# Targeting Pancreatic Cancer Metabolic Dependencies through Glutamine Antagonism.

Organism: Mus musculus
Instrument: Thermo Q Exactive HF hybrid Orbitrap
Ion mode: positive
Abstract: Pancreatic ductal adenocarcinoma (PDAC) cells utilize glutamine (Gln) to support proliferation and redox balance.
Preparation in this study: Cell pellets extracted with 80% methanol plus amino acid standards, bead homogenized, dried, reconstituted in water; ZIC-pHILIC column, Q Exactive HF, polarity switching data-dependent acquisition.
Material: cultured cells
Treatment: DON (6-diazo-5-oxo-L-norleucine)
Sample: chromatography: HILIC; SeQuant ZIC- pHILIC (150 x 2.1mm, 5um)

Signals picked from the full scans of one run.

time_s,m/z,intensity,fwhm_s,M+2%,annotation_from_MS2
9,83.0610,2.0e6,8,-,
9,132.1020,3.9e5,8,-,
9,228.2321,2.7e5,5,-,
15,114.0916,1.1e6,44,-,
18,213.0982,6.3e5,9,-,
19,163.1328,3.4e5,19,-,
46,213.0980,1.2e6,32,-,
65,168.0687,1.5e6,105,-,
71,213.0980,1.2e6,22,-,
82,233.9147,4.1e5,119,-,
82,235.9126,3.8e5,113,-,
89,213.0980,1.3e6,13,-,
104,213.0980,1.5e6,15,-,
107,445.1637,6.3e5,109,-,
108,234.0767,5.3e6,111,-,
108,250.0506,1.2e6,111,4,
124,213.0979,1.5e6,20,-,
128,213.0980,3.0e6,9,3,
128,214.0905,1.8e6,37,-,
131,339.2888,2.8e6,10,-,C21H39O3+
131,790.5570,1.2e6,12,11,
132,627.5331,8.7e5,12,-,
132,603.5331,8.2e5,14,-,
132,629.5490,5.9e5,16,-,
132,904.5885,4.2e5,10,-,
132,762.5263,4.0e5,18,-,
132,625.5172,3.8e5,12,-,
132,577.5173,3.8e5,12,-,
132,313.2728,3.4e5,24,-,
132,788.5423,3.1e5,14,-,
132,311.2573,2.8e5,14,-,
132,906.6038,2.7e5,12,22,
132,383.2166,2.6e5,142,-,
134,369.3507,4.4e5,31,-,
134,814.6845,3.5e5,32,-,
134,601.5171,2.7e5,14,-,
136,746.6042,1.3e7,32,8,
136,772.6197,5.7e6,37,-,PC O-36:2; C44H86NO7P [M+H]+
136,788.6137,5.3e6,29,10,PC 36:1; C44H86NO8P [M+H]+
136,703.5729,1.6e6,32,-,
136,720.5882,1.6e6,25,-,
136,735.5711,5.2e5,32,-,
136,774.5981,4.7e5,40,16,
136,800.6497,3.5e5,27,-,
136,121.8938,3.1e5,10,-,
136,811.6655,2.8e5,47,-,
138,184.0731,4.5e6,49,-,
138,771.6068,8.2e5,37,-,
138,692.5571,7.9e5,34,-,
138,504.3222,7.5e5,16,-,
138,124.9998,5.0e5,29,-,
138,798.6342,3.8e5,32,-,
138,763.5928,3.6e5,40,-,
138,78.0235,2.7e5,21,-,
140,814.6296,1.3e6,39,18,PC 38:2; C46H88NO8P [M+H]+
140,718.5372,4.9e5,39,-,
140,769.5917,4.6e5,39,-,
140,717.5606,3.6e5,40,-,
140,167.0336,3.2e5,12,-,
140,371.1003,3.0e5,14,-,
140,78.0011,2.8e5,14,-,
140,679.5085,2.7e5,37,-,
140,628.1931,2.6e5,14,-,
142,391.2837,1.9e7,14,-,
142,279.1585,8.3e5,16,-,
142,308.0429,4.2e5,20,-,
142,121.8935,3.8e5,16,-,
142,371.3147,3.3e5,16,-,
142,121.8709,3.0e5,52,-,
142,78.0004,2.6e5,14,-,
144,786.5993,1.7e7,40,-,PC 36:2; C44H84NO8P [M+H]+
144,718.5730,5.2e6,37,-,PC O-32:1; C40H80NO7P [M+H]+
144,744.5886,5.1e6,39,-,
144,704.5209,2.5e6,32,-,PC 30:1; C38H74NO8P [M+H]+
144,784.5832,2.2e6,37,-,
144,770.6040,1.9e6,39,-,
144,324.3254,1.2e6,23,-,
144,472.1118,7.4e5,20,56,
144,796.6186,6.8e5,39,-,
144,794.6252,6.1e5,47,-,
144,701.5570,4.0e5,25,-,
144,121.0285,3.3e5,16,-,
144,78.0011,2.9e5,10,-,
144,780.5520,2.6e5,32,-,
144,792.5875,2.6e5,37,-,
147,338.3411,3.9e7,30,2,
147,760.5835,2.5e7,40,9,PC 34:1; C42H82NO8P [M+H]+
147,732.5525,1.6e7,36,8,
147,758.5682,1.4e7,36,-,
147,419.3720,4.7e6,28,3,
147,436.3986,3.6e6,28,-,
147,730.5366,2.6e6,29,-,
147,312.3254,2.3e6,30,-,
147,336.3255,2.1e6,30,-,
147,706.5364,1.8e6,37,-,PC 30:0; C38H76NO8P [M+H]+
147,782.5674,1.1e6,36,-,
147,810.5984,1.1e6,32,-,PC 38:4; C46H84NO8P [M+H]+
147,768.5880,9.6e5,40,-,
147,746.5681,9.2e5,47,10,
147,808.5825,9.0e5,37,-,
147,716.5568,8.8e5,37,-,
147,452.3205,8.2e5,21,-,
147,794.6033,8.2e5,36,-,
147,812.6143,8.0e5,40,-,
147,772.5838,7.5e5,39,-,
147,352.3201,7.5e5,31,-,
147,704.5765,7.1e5,35,-,
147,401.3404,6.9e5,26,-,
147,820.6405,6.2e5,46,-,
147,675.6740,5.9e5,18,-,
147,742.5726,5.6e5,34,-,
147,690.5410,5.4e5,37,-,
147,724.5257,4.8e5,46,-,
147,321.3146,4.6e5,28,-,
147,792.6094,4.5e5,39,-,
147,663.4517,4.3e5,22,-,
147,366.3721,3.3e5,27,-,
147,806.5672,3.0e5,30,-,
147,766.5939,2.9e5,39,-,
147,836.6145,2.8e5,34,-,
149,417.3566,9.3e6,33,2,
149,434.3832,8.8e6,31,-,
149,756.5521,7.2e5,32,-,
149,678.5048,6.0e5,36,-,
149,439.3382,5.9e5,47,-,
149,744.5528,5.1e5,46,-,
149,352.3564,4.8e5,21,-,
149,334.3098,4.4e5,28,-,
149,343.3199,3.5e5,35,-,
149,750.5415,3.4e5,40,-,
149,752.5569,3.1e5,61,-,
149,121.8921,3.0e5,10,-,
149,726.5416,2.9e5,39,-,
151,121.8947,4.1e5,14,-,
151,121.9169,3.1e5,22,-,
151,354.3359,3.1e5,26,-,
151,78.0007,3.0e5,10,-,
152,391.3409,2.3e7,37,-,
152,408.3676,1.4e7,35,2,
152,284.2943,5.4e6,29,2,
152,413.3228,1.2e6,48,-,
152,406.3518,1.1e6,33,-,
152,465.3774,4.5e5,32,-,
152,361.3303,4.3e5,29,-,
152,405.3566,4.2e5,33,-,
152,353.3040,3.4e5,31,-,
152,432.3673,3.3e5,25,-,
152,422.3827,3.2e5,29,-,
152,394.3518,2.6e5,39,-,
154,393.2851,5.2e6,25,3,
154,376.2586,3.3e6,27,2,
154,389.3254,1.2e6,33,-,
154,310.3098,1.1e6,37,-,
154,121.8695,2.8e5,18,-,
156,377.3253,4.3e5,34,-,
156,282.2785,3.4e5,74,-,
158,363.3096,1.4e6,30,-,
158,393.3470,4.5e5,36,-,
158,78.0227,2.7e5,20,-,
159,380.3361,5.9e5,30,-,
161,414.3261,3.0e5,48,-,
161,327.0073,2.6e5,28,-,
165,149.0232,1.4e7,20,-,
165,177.0544,4.5e6,15,-,
165,223.0962,1.1e6,15,-,
165,190.0497,7.4e5,20,-,
165,98.9845,3.3e5,58,-,
165,524.2968,3.0e5,31,-,
165,121.8724,2.5e5,8,-,
166,256.2630,6.0e5,32,-,
168,525.3730,3.9e5,46,-,
168,121.8948,2.7e5,8,-,
169,309.2266,5.2e5,14,-,
169,158.1538,5.1e5,12,-,
169,550.3850,2.6e5,45,-,
171,228.1955,2.9e6,24,-,
171,331.2043,1.3e6,14,-,
171,335.2114,8.1e5,15,-,
171,272.1310,4.1e5,13,-,
171,172.1153,3.4e5,42,-,
174,524.3699,1.3e6,45,-,LPC 18:0; C26H54NO7P [M+H]+
174,508.3748,6.5e5,44,-,
174,207.1589,5.8e5,11,-,
174,438.2967,4.8e5,34,-,
174,480.3070,3.8e5,31,-,
174,214.1798,3.0e5,17,-,
174,482.3230,2.7e5,40,-,
175,496.3386,4.3e6,33,3,LPC 16:0; C24H50NO7P [M+H]+
175,522.3543,3.2e6,37,-,LPC 18:1; C26H52NO7P [M+H]+
175,482.3592,1.3e6,35,5,
175,494.3227,8.5e5,30,-,
175,149.0595,2.8e5,11,-,
177,251.1849,7.6e5,13,-,
179,121.8929,3.0e5,28,-,
181,239.0303,3.0e5,18,-,
182,171.1490,6.3e5,14,-,
182,216.1956,6.1e5,14,-,
182,468.3071,4.5e5,26,-,
182,183.1014,3.1e5,10,-,
185,226.1798,2.0e6,11,-,
